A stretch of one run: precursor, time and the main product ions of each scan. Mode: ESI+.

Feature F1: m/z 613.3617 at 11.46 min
mz_array: [122.100,165.010,209.041,226.949,385.271,390.854,391.201,406.965,425.159,611.351]
intensity_array: [0.390,0.441,0.381,1.000,0.373,0.415,0.381,0.466,0.390,0.687]

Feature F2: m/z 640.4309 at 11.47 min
mz_array: [226.952,265.960,283.257,311.298,345.899,423.442,471.267,504.928,571.319,638.690]
intensity_array: [0.986,0.901,0.732,0.718,0.704,0.662,0.690,0.718,0.732,1.000]

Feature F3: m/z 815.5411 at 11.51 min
mz_array: [226.949,243.946,252.876,257.837,309.168,320.861,348.820,357.087,399.239,813.568]
intensity_array: [1.000,0.453,0.380,0.380,0.358,0.526,0.365,0.358,0.358,0.832]

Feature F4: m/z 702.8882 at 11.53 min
mz_array: [147.115,158.961,226.949,289.098,345.158,362.925,430.912,664.416,699.495,699.569]
intensity_array: [0.302,0.408,1.000,0.385,0.313,0.486,0.896,0.276,0.235,0.210]

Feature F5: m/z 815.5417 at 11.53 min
mz_array: [226.950,228.960,265.968,378.381,406.725,430.915,496.350,535.264,569.376,709.378]
intensity_array: [1.000,0.276,0.319,0.270,0.276,0.530,0.265,0.292,0.265,0.324]

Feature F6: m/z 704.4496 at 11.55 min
mz_array: [158.962,226.949,289.098,345.160,346.163,361.133,362.926,430.914,566.888,664.409]
intensity_array: [0.515,1.000,0.418,0.613,0.370,0.201,0.348,0.403,0.253,0.328]

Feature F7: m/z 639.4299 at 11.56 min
mz_array: [108.080,188.095,226.946,311.286,349.177,401.222,444.232,569.316,605.356,623.203]
intensity_array: [0.531,0.521,0.908,0.806,1.000,0.531,0.571,0.745,0.531,0.592]

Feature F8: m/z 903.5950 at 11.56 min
mz_array: [226.949,227.958,362.926,430.914,587.227,588.230,634.879,770.852,865.516,901.548]
intensity_array: [1.000,0.207,0.256,0.258,0.501,0.250,0.315,0.302,0.400,0.326]

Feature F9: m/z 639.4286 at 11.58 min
mz_array: [122.095,136.109,226.947,284.296,401.938,569.316,570.300,617.398,637.380,637.534]
intensity_array: [0.338,0.470,1.000,0.417,0.364,0.603,0.457,0.364,0.404,0.596]

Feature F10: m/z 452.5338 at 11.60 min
mz_array: [158.960,217.107,219.117,228.265,252.872,265.972,317.034,385.186,385.228,413.253]
intensity_array: [0.717,0.847,0.598,0.565,0.945,0.543,0.500,0.598,0.565,1.000]

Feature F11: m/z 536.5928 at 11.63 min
mz_array: [207.111,226.954,264.926,265.962,282.306,284.289,301.002,453.780,458.952,534.553]
intensity_array: [0.415,0.481,0.452,0.904,0.429,1.000,0.429,0.637,0.481,0.452]

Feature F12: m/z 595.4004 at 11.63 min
mz_array: [226.946,254.296,310.351,335.260,362.925,508.301,525.288,538.585,562.378,593.385]
intensity_array: [0.648,0.420,0.427,0.420,0.641,0.465,1.000,0.488,0.435,0.465]

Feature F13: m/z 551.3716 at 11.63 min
mz_array: [158.960,173.075,197.979,226.952,282.313,481.257,508.542,509.545,514.792,549.307]
intensity_array: [0.143,0.102,0.097,0.095,0.110,0.247,1.000,0.290,0.089,0.115]

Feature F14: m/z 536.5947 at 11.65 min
mz_array: [129.984,158.962,226.951,265.961,340.359,401.938,453.799,492.538,494.528,534.557]
intensity_array: [0.203,0.274,0.306,1.000,0.205,0.276,0.253,0.210,0.238,0.453]

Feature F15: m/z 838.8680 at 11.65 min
mz_array: [226.952,265.959,294.938,362.922,430.919,498.900,503.245,565.247,566.245,702.866]
intensity_array: [0.772,0.193,0.257,0.520,0.278,0.199,0.581,1.000,0.262,0.563]

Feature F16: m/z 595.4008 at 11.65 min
mz_array: [158.959,184.887,226.950,243.114,362.933,525.282,526.299,527.294,553.465,562.371]
intensity_array: [0.416,0.905,0.642,0.482,0.796,1.000,0.657,0.438,0.453,0.394]

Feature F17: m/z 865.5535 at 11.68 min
mz_array: [158.961,226.952,320.866,499.245,543.232,544.235,587.225,588.228,592.817,605.235]
intensity_array: [0.146,0.299,0.117,0.134,0.155,0.101,1.000,0.318,0.110,0.134]

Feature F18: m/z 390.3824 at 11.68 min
mz_array: [120.992,149.022,184.888,252.864,348.773,353.202,371.224,387.230,387.826,388.396]
intensity_array: [0.843,0.714,0.586,0.600,0.571,0.586,1.000,0.700,0.700,0.971]

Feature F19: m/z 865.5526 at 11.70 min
mz_array: [226.949,320.857,430.912,499.246,514.197,543.232,556.823,587.222,588.229,589.233]
intensity_array: [0.237,0.115,0.128,0.126,0.161,0.261,0.122,1.000,0.522,0.197]

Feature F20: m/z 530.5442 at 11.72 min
mz_array: [45.944,158.963,226.949,265.968,325.056,362.920,363.198,527.285,528.271,528.817]
intensity_array: [0.069,0.156,1.000,0.107,0.087,0.175,0.072,0.074,0.093,0.077]

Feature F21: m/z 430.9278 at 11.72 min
mz_array: [153.111,158.962,184.887,226.948,227.958,294.938,360.181,378.242,429.273,429.311]
intensity_array: [0.094,0.271,0.068,1.000,0.158,0.070,0.089,0.082,0.088,0.147]

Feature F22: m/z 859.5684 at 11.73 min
mz_array: [226.953,265.097,315.156,362.923,441.300,447.277,498.890,587.220,755.609,857.734]
intensity_array: [0.975,0.378,0.417,0.353,0.442,0.397,0.346,1.000,0.648,0.410]

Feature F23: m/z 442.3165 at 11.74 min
mz_array: [158.963,218.100,265.966,275.108,304.979,406.211,439.508,440.228,440.276,440.509]
intensity_array: [0.631,0.385,0.418,0.451,0.418,0.434,1.000,0.459,0.590,0.877]

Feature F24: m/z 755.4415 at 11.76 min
mz_array: [655.315,694.346,695.347,696.350,709.378,710.382,711.378,712.382,713.382,714.382]
intensity_array: [0.025,0.026,0.071,0.034,0.033,0.324,1.000,0.548,0.166,0.031]

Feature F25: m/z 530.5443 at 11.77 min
mz_array: [158.963,226.950,265.960,294.940,305.153,362.936,430.906,463.272,527.385,528.545]
intensity_array: [0.158,1.000,0.122,0.162,0.152,0.184,0.212,0.124,0.130,0.342]

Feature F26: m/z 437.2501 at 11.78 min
mz_array: [114.122,149.021,214.211,267.163,301.182,320.872,347.948,394.387,398.858,433.310]
intensity_array: [1.000,0.726,0.694,0.984,0.758,0.694,0.710,0.710,0.742,0.758]

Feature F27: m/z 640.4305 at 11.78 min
mz_array: [129.989,134.098,233.105,359.212,401.936,437.153,569.316,569.421,570.326,638.399]
intensity_array: [0.693,0.787,0.693,0.653,0.720,0.667,1.000,0.720,0.800,0.760]

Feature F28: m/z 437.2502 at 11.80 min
mz_array: [50.055,138.879,165.018,184.889,186.228,252.877,361.064,431.230,434.283,435.218]
intensity_array: [0.456,0.466,0.505,1.000,0.505,0.505,0.437,0.505,0.485,0.641]

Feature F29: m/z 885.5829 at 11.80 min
mz_array: [226.951,256.957,316.190,362.931,599.400,813.591,815.497,825.526,826.521,882.534]
intensity_array: [1.000,0.433,0.458,0.533,0.450,0.516,0.583,0.983,0.475,0.658]

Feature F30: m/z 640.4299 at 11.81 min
mz_array: [136.109,226.798,226.948,265.962,283.255,300.962,315.009,432.930,469.915,637.393]
intensity_array: [0.306,0.331,1.000,0.732,0.318,0.306,0.325,0.344,0.318,0.414]

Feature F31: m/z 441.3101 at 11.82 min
mz_array: [127.149,128.038,306.106,315.153,371.163,407.216,438.235,438.498,439.230,439.502]
intensity_array: [0.092,0.096,0.098,0.106,0.109,0.094,0.426,0.858,0.424,1.000]

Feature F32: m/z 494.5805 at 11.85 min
mz_array: [158.963,226.949,269.304,270.317,362.924,451.784,455.303,457.761,476.667,492.512]
intensity_array: [0.415,1.000,0.351,0.561,0.433,0.456,0.427,0.316,0.304,0.339]

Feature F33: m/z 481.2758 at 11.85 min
mz_array: [158.964,174.935,231.085,257.278,413.283,441.301,442.298,448.264,462.517,479.276]
intensity_array: [0.485,0.495,0.485,0.426,0.456,1.000,0.446,0.505,0.426,0.911]

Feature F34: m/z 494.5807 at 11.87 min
mz_array: [109.967,158.960,226.949,240.264,455.303,463.773,491.243,492.305,492.523,492.801]
intensity_array: [0.238,0.336,1.000,0.203,0.328,0.371,0.301,0.363,0.293,0.270]

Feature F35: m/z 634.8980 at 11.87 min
mz_array: [158.963,226.950,294.942,362.925,430.910,498.896,569.308,570.311,631.488,633.368]
intensity_array: [0.459,1.000,0.236,0.984,0.929,0.387,0.212,0.160,0.180,0.227]

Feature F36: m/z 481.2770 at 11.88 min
mz_array: [122.093,129.982,172.128,409.174,409.428,440.481,441.295,442.302,446.277,478.229]
intensity_array: [0.640,0.586,0.613,0.627,0.573,0.573,0.853,1.000,0.627,0.707]

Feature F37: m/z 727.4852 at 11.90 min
mz_array: [214.118,226.951,252.870,265.953,272.176,447.900,496.248,592.808,685.435,725.616]
intensity_array: [0.527,0.849,0.570,0.656,0.688,0.742,0.548,0.602,1.000,0.570]

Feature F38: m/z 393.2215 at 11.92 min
mz_array: [116.105,158.963,323.872,325.053,349.173,359.219,362.921,375.268,390.137,391.234]
intensity_array: [0.517,1.000,0.552,0.713,0.471,0.540,0.471,0.460,0.460,0.609]

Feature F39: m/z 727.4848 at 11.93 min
mz_array: [158.963,228.154,461.204,524.817,619.928,646.627,685.430,686.434,724.480,725.441]
intensity_array: [0.948,0.537,0.537,0.726,0.547,0.537,0.884,0.674,0.558,1.000]

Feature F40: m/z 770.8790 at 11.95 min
mz_array: [197.975,226.951,265.963,362.932,430.914,498.898,537.932,566.894,634.881,702.866]
intensity_array: [0.111,1.000,0.092,0.149,0.197,0.153,0.099,0.138,0.213,0.174]

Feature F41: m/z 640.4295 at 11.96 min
mz_array: [130.155,156.074,158.962,226.947,265.960,267.158,336.927,469.928,569.313,637.385]
intensity_array: [0.429,0.421,0.476,0.532,0.516,0.405,0.421,0.571,1.000,0.452]

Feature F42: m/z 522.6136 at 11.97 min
mz_array: [184.893,226.952,270.316,271.316,320.863,321.864,388.853,480.510,520.338,520.579]
intensity_array: [0.638,0.427,1.000,0.342,0.372,0.397,0.297,0.538,0.402,0.553]

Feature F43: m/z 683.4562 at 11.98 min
mz_array: [226.951,301.190,325.305,379.927,598.037,614.344,650.417,681.376,681.430,681.475]
intensity_array: [0.451,0.531,0.443,0.443,0.443,1.000,0.460,0.991,0.929,0.646]

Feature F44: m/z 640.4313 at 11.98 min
mz_array: [136.115,282.300,352.890,375.201,427.235,457.266,569.328,621.687,637.380,638.686]
intensity_array: [0.817,0.817,0.850,0.800,0.917,0.867,0.867,0.834,0.800,1.000]

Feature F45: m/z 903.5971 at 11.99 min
mz_array: [226.950,362.931,430.921,498.898,508.568,566.901,575.266,588.225,634.883,901.562]
intensity_array: [1.000,0.371,0.182,0.167,0.167,0.163,0.228,0.171,0.447,0.167]

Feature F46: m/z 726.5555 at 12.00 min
mz_array: [119.085,140.044,212.882,257.074,265.957,362.919,658.355,681.456,685.433,686.427]
intensity_array: [0.226,0.286,0.248,0.214,0.273,0.218,0.282,0.273,1.000,0.611]

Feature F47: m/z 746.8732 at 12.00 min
mz_array: [200.948,226.950,270.975,472.901,474.929,539.928,683.419,709.376,711.370,744.836]
intensity_array: [0.194,0.202,0.132,0.116,0.116,0.117,0.134,1.000,0.112,0.114]

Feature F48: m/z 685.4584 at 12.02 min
mz_array: [226.951,265.964,378.895,430.910,496.264,508.558,634.882,664.450,682.500,683.435]
intensity_array: [0.200,0.065,0.047,0.050,0.050,0.047,0.056,0.062,0.051,1.000]

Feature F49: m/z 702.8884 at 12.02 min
mz_array: [158.963,226.950,362.924,401.933,430.916,495.263,498.903,566.889,634.886,663.448]
intensity_array: [0.232,1.000,0.334,0.110,0.745,0.186,0.380,0.233,0.123,0.119]

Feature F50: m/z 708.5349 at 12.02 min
mz_array: [226.952,362.929,439.202,495.264,496.266,551.325,607.395,608.386,663.454,664.458]
intensity_array: [0.182,0.215,0.315,1.000,0.278,0.361,0.448,0.183,0.619,0.420]

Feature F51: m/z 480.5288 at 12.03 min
mz_array: [158.965,228.229,256.264,265.958,314.666,413.279,441.298,442.295,478.500,478.551]
intensity_array: [1.000,0.768,0.939,0.626,0.637,0.768,0.596,0.677,0.758,0.667]

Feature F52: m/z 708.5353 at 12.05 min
mz_array: [439.209,495.266,496.270,497.275,551.328,552.330,607.394,608.398,663.456,664.459]
intensity_array: [0.238,1.000,0.302,0.093,0.516,0.161,0.224,0.112,0.606,0.300]

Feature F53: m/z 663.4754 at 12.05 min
mz_array: [226.952,362.932,383.141,430.921,439.207,440.206,495.265,496.269,551.321,607.397]
intensity_array: [0.576,0.955,0.541,0.590,0.707,0.721,0.914,1.000,0.491,0.631]

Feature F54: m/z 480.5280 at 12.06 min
mz_array: [116.101,205.123,228.230,256.264,257.268,326.339,440.395,441.296,477.783,478.791]
intensity_array: [0.486,0.422,0.725,1.000,0.826,0.495,0.431,0.633,0.459,0.440]

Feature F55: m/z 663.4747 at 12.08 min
mz_array: [226.951,362.930,383.138,439.199,440.204,495.265,496.266,551.326,607.390,608.399]
intensity_array: [0.159,0.201,0.345,0.676,0.219,1.000,0.169,0.164,0.405,0.133]

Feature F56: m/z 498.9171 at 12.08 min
mz_array: [158.959,200.973,226.949,227.954,294.939,362.923,456.314,495.296,495.564,496.575]
intensity_array: [0.128,0.072,1.000,0.100,0.133,0.182,0.079,0.082,0.167,0.097]

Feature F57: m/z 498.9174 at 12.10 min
mz_array: [159.002,161.075,227.006,229.014,242.200,363.017,431.018,455.429,496.696,497.407]
intensity_array: [0.100,0.074,1.000,0.153,0.078,0.362,0.087,0.087,0.213,0.152]

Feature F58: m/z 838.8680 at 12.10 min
mz_array: [159.002,173.119,174.123,227.005,363.014,567.028,635.023,703.035,771.047,771.665]
intensity_array: [0.080,1.000,0.075,0.663,0.143,0.258,0.096,0.121,0.111,0.081]

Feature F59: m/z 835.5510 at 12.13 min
mz_array: [159.003,173.120,174.122,227.006,363.013,431.018,567.027,635.039,703.034,771.044]
intensity_array: [0.122,1.000,0.227,0.610,0.131,0.177,0.202,0.100,0.172,0.089]

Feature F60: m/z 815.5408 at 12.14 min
mz_array: [150.164,151.166,152.176,227.006,266.037,431.025,485.406,485.905,535.405,685.599]
intensity_array: [1.000,0.234,0.100,0.124,0.086,0.163,0.124,0.140,0.096,0.181]

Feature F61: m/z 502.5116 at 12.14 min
mz_array: [159.001,227.004,228.011,266.022,301.245,388.947,437.342,459.334,500.409,500.936]
intensity_array: [0.486,0.723,0.299,0.324,0.356,0.378,1.000,0.317,0.442,0.306]

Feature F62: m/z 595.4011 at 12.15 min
mz_array: [159.000,189.139,227.005,293.041,350.015,363.019,522.663,525.414,526.423,593.506]
intensity_array: [0.405,0.312,0.659,0.301,0.307,0.393,0.289,1.000,0.387,0.416]

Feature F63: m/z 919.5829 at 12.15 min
mz_array: [227.005,257.160,258.198,259.140,261.187,431.011,591.400,677.456,685.598,754.600]
intensity_array: [0.211,1.000,0.121,0.132,0.202,0.110,0.135,0.113,0.157,0.113]

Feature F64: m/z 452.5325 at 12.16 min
mz_array: [216.968,252.935,385.259,385.338,402.725,419.359,420.865,435.316,450.357,450.691]
intensity_array: [0.787,0.787,0.787,0.869,1.000,0.721,0.803,0.737,0.836,0.705]

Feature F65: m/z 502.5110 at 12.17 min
mz_array: [227.060,228.064,321.019,363.096,437.449,438.462,457.061,459.446,499.541,500.762]
intensity_array: [1.000,0.288,0.189,0.174,0.741,0.237,0.203,0.235,0.269,0.412]

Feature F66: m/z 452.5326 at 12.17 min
mz_array: [192.966,377.383,394.405,413.453,413.462,436.711,450.419,450.459]
intensity_array: [0.720,0.820,0.700,0.780,0.740,0.840,0.740,1.000]

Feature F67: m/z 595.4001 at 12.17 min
mz_array: [156.147,227.061,252.999,257.206,295.086,363.101,509.532,525.543,527.192,593.644]
intensity_array: [0.446,0.908,0.592,0.423,0.592,0.569,0.600,1.000,0.408,0.584]

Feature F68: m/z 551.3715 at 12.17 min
mz_array: [159.046,259.241,266.092,281.185,453.391,481.495,493.065,497.508,508.797,509.790]
intensity_array: [0.241,0.245,0.245,0.264,0.250,0.566,0.255,0.288,1.000,0.424]

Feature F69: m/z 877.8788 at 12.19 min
mz_array: [159.039,214.226,215.229,217.209,218.216,227.064,266.084,606.201,674.212,742.248]
intensity_array: [0.305,0.107,0.122,1.000,0.104,0.427,0.139,0.122,0.142,0.102]

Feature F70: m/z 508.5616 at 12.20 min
mz_array: [147.108,166.172,188.193,227.063,305.063,331.332,437.460,438.451,441.513,506.772]
intensity_array: [0.495,0.525,0.515,0.768,0.535,0.637,0.535,1.000,0.576,0.990]

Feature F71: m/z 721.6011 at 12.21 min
mz_array: [159.036,227.061,266.091,363.110,397.472,405.173,431.128,685.770,686.769,719.172]
intensity_array: [0.132,0.257,0.112,0.113,0.101,0.105,0.108,1.000,0.116,0.170]

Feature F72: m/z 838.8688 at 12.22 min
mz_array: [159.041,227.061,228.065,363.106,431.122,499.135,567.166,635.186,703.201,771.234]
intensity_array: [0.190,1.000,0.090,0.114,0.203,0.148,0.396,0.165,0.317,0.177]

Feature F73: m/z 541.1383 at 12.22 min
mz_array: [147.134,266.095,350.155,492.800,494.788,502.737,538.793,538.849,539.541,539.575]
intensity_array: [0.549,0.814,0.598,0.971,1.000,0.618,0.579,0.765,0.716,0.608]

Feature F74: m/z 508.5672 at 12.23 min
mz_array: [305.123,381.376,437.448,441.505,466.717,480.760,505.757,506.776,506.790,506.903]
intensity_array: [0.682,0.547,0.920,1.000,0.476,0.603,0.635,0.492,0.579,0.452]

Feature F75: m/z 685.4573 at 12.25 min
mz_array: [159.035,192.086,227.061,266.094,368.359,377.381,431.131,594.201,683.761,683.878]
intensity_array: [0.058,0.063,0.086,0.112,0.060,0.071,0.058,0.066,1.000,0.121]

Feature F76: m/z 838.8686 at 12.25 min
mz_array: [159.041,227.060,363.104,431.122,499.147,503.491,567.155,635.177,703.202,771.219]
intensity_array: [0.276,1.000,0.303,0.311,0.133,0.147,0.239,0.145,0.266,0.139]

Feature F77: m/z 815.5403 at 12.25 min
mz_array: [67.005,227.057,271.102,318.072,363.097,538.184,543.194,771.338,813.317,813.963]
intensity_array: [0.670,1.000,0.670,0.540,0.480,0.550,0.480,0.480,0.680,0.800]

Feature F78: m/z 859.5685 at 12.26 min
mz_array: [159.038,227.061,227.135,266.174,473.124,499.143,511.447,568.180,569.534,625.146]
intensity_array: [0.326,1.000,0.303,0.320,0.275,0.359,0.337,0.326,0.292,0.298]

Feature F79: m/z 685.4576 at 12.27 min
mz_array: [159.039,227.063,236.253,266.085,271.202,371.092,384.894,674.192,682.730,683.766]
intensity_array: [0.116,0.203,0.081,0.113,0.121,0.083,0.087,0.083,0.086,1.000]

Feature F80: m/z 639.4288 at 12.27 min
mz_array: [159.038,227.060,259.201,260.273,305.050,439.358,553.565,569.577,593.874,636.727]
intensity_array: [0.658,0.590,0.436,0.436,0.444,0.462,0.513,1.000,0.453,0.598]

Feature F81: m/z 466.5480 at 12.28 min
mz_array: [227.060,243.237,266.088,276.291,433.461,461.368,464.000,464.494,464.530,465.004]
intensity_array: [0.379,0.152,1.000,0.163,0.163,0.198,0.883,0.210,0.563,0.187]

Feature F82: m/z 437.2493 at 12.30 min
mz_array: [130.013,159.001,179.230,185.940,199.216,234.095,369.255,370.327,391.285,434.388]
intensity_array: [0.608,1.000,0.753,0.739,0.623,0.666,0.696,0.637,0.696,0.884]

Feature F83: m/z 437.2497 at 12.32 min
mz_array: [184.882,186.898,200.201,263.128,301.154,304.957,321.866,398.181,435.217,435.337]
intensity_array: [0.514,0.622,0.649,0.635,0.662,0.568,0.770,0.635,1.000,0.595]

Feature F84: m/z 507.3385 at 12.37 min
mz_array: [226.947,436.930,437.233,441.300,459.219,504.285,504.516,504.830,505.331,505.519]
intensity_array: [0.412,0.385,0.716,0.635,0.365,0.466,1.000,0.358,0.378,0.575]

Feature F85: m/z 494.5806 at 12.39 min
mz_array: [158.964,226.950,294.937,362.924,447.767,455.311,491.227,492.133,492.296,492.550]
intensity_array: [0.098,1.000,0.090,0.215,0.074,0.098,0.078,0.076,0.156,0.143]

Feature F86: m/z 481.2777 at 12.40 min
mz_array: [145.082,216.926,226.947,260.061,397.206,478.249,478.321,479.255,479.318,479.414]
intensity_array: [0.455,0.413,1.000,0.405,0.389,0.455,0.422,0.504,0.430,0.405]

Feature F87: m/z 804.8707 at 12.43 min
mz_array: [158.964,226.949,320.304,362.926,430.912,456.353,498.898,566.878,634.877,802.600]
intensity_array: [0.119,1.000,0.112,0.333,0.275,0.104,0.310,0.115,0.129,0.106]

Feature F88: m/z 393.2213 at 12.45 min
mz_array: [149.019,151.973,156.990,158.962,226.950,257.075,325.071,352.354,373.286,390.220]
intensity_array: [0.457,0.457,0.400,1.000,0.381,0.771,0.543,0.362,0.448,0.381]

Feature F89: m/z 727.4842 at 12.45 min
mz_array: [226.950,294.942,430.911,550.213,592.816,685.434,686.439,687.439,697.120,723.603]
intensity_array: [0.171,0.171,0.197,0.157,0.141,1.000,0.282,0.150,0.148,0.176]

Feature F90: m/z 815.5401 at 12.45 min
mz_array: [157.104,158.961,226.949,242.943,362.927,410.210,447.919,453.204,615.951,813.431]
intensity_array: [0.538,0.547,1.000,0.528,0.726,0.538,0.538,0.547,0.538,0.557]

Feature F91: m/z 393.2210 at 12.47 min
mz_array: [140.122,158.966,190.922,226.952,258.071,320.247,363.180,390.715,391.195,391.298]
intensity_array: [0.327,1.000,0.388,0.689,0.345,0.310,0.336,0.310,0.388,0.362]

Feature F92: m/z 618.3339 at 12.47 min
mz_array: [315.056,317.055,333.068,521.222,522.227,523.223,577.287,578.289,579.284,580.289]
intensity_array: [0.690,0.410,0.589,0.812,0.334,0.298,1.000,0.459,0.395,0.214]

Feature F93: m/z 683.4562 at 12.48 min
mz_array: [158.964,226.946,256.960,447.897,514.233,541.234,613.342,680.488,681.414,681.527]
intensity_array: [0.469,0.974,0.434,0.460,0.469,0.442,1.000,0.504,0.797,0.469]

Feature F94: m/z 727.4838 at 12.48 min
mz_array: [226.949,265.964,372.824,442.276,645.298,685.433,686.444,687.429,688.445,725.515]
intensity_array: [0.467,0.248,0.238,0.248,0.243,1.000,0.633,0.262,0.348,0.457]

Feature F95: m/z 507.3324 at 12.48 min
mz_array: [111.047,226.952,266.974,280.287,433.240,437.236,459.220,504.316,505.290,505.334]
intensity_array: [0.437,0.563,0.363,0.400,0.363,1.000,0.615,0.415,0.666,0.363]

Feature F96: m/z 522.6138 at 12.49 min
mz_array: [184.881,270.315,284.295,330.844,388.840,455.316,485.288,520.319,520.574,520.806]
intensity_array: [0.370,1.000,0.488,0.364,0.383,0.488,0.395,0.531,0.858,0.383]

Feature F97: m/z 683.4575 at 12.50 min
mz_array: [158.960,226.948,298.279,362.918,430.899,433.295,482.209,569.854,613.334,615.335]
intensity_array: [0.366,1.000,0.291,0.411,0.377,0.280,0.366,0.291,0.400,0.451]

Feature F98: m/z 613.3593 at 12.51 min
mz_array: [221.075,226.950,315.057,326.822,331.175,333.064,362.928,521.218,577.281,581.323]
intensity_array: [0.188,0.297,1.000,0.208,0.174,0.467,0.256,0.403,0.662,0.252]

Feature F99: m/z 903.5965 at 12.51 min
mz_array: [158.960,226.949,362.925,430.907,623.280,634.874,702.867,770.854,838.830,901.574]
intensity_array: [0.174,1.000,0.435,0.161,0.122,0.177,0.201,0.208,0.139,0.182]

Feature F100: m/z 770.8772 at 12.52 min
mz_array: [158.968,226.958,227.965,362.938,363.946,430.929,498.917,566.906,634.895,702.891]
intensity_array: [0.177,1.000,0.145,0.168,0.077,0.418,0.452,0.333,0.167,0.164]

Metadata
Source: Cyanobacteria
Mass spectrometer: maXis
Preparation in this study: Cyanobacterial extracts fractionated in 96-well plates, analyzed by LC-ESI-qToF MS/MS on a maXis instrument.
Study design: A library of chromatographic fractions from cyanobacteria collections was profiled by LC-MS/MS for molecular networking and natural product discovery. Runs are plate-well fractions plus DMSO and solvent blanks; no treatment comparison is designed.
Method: LC-ESI-qToF MS/MS, maXis
Dataset: Cyanobacteria
MassIVE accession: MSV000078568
